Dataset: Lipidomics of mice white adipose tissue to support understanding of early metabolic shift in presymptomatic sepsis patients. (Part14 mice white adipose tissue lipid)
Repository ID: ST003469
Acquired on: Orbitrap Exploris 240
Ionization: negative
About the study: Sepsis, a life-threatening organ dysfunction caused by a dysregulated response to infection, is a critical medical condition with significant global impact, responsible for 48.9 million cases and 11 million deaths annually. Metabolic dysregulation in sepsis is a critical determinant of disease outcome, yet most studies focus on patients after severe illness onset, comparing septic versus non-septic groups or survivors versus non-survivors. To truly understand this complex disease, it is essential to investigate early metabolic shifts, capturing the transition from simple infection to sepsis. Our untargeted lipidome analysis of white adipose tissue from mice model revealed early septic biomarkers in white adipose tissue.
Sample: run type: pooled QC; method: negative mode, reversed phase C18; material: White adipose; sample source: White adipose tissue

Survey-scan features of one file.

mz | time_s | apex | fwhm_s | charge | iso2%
1247.103 | 535 | 3.1e5 | 12 | 1 | -
858.487 | 535 | 3.0e5 | 10 | 1 | -
502.138 | 535 | 3.0e5 | 39 | - | -
1133.132 | 536 | 9.4e5 | 7 | 1 | 30
995.076 | 536 | 9.4e5 | 10 | - | -
1148.125 | 536 | 3.4e5 | 9 | 1 | 91
1013.088 | 537 | 1.0e6 | 9 | 1 | 95
1131.133 | 537 | 7.5e5 | 8 | 1 | -
1268.026 | 537 | 6.0e5 | 11 | 1 | 58
1267.028 | 537 | 4.6e5 | 12 | - | -
1199.120 | 537 | 3.0e5 | 9 | 1 | 104
790.500 | 537 | 1.2e6 | 10 | 1 | 15
852.470 | 537 | 8.0e5 | 10 | 1 | 14
920.457 | 537 | 4.5e5 | 10 | 1 | 19
1257.996 | 537 | 4.4e5 | 15 | 1 | 59
854.591 | 538 | 7.5e5 | 10 | 1 | 17
725.522 | 538 | 3.3e5 | 9 | - | -
1266.028 | 539 | 4.3e5 | 11 | - | -
775.596 | 540 | 1.5e6 | 10 | 1 | -
462.116 | 540 | 2.8e5 | 12 | - | -
202.079 | 541 | 9.7e5 | 17 | 1 | -
788.581 | 541 | 3.9e5 | 12 | 1 | -
203.087 | 541 | 2.9e5 | 17 | - | -
970.203 | 542 | 1.9e6 | 9 | 1 | 79
507.121 | 542 | 3.0e5 | 12 | - | -
996.093 | 542 | 2.1e6 | 8 | 1 | 108
977.171 | 542 | 1.4e6 | 7 | 1 | 67
864.163 | 542 | 4.1e5 | 10 | 1 | 49
745.121 | 542 | 2.8e5 | 6 | - | -
1004.132 | 542 | 2.6e5 | 7 | 1 | -
1025.156 | 543 | 2.3e6 | 13 | 1 | 105
943.184 | 543 | 2.2e6 | 9 | 1 | 107
878.591 | 543 | 1.9e6 | 10 | 1 | 18
889.197 | 543 | 8.8e5 | 10 | 1 | 66
933.204 | 543 | 4.2e5 | 9 | 1 | 89
746.114 | 543 | 3.1e5 | 8 | 1 | -
669.140 | 543 | 2.7e5 | 11 | 1 | -
461.116 | 544 | 6.9e5 | 12 | - | -
863.162 | 544 | 4.6e5 | 10 | - | -
655.068 | 544 | 3.3e5 | 10 | 1 | 53
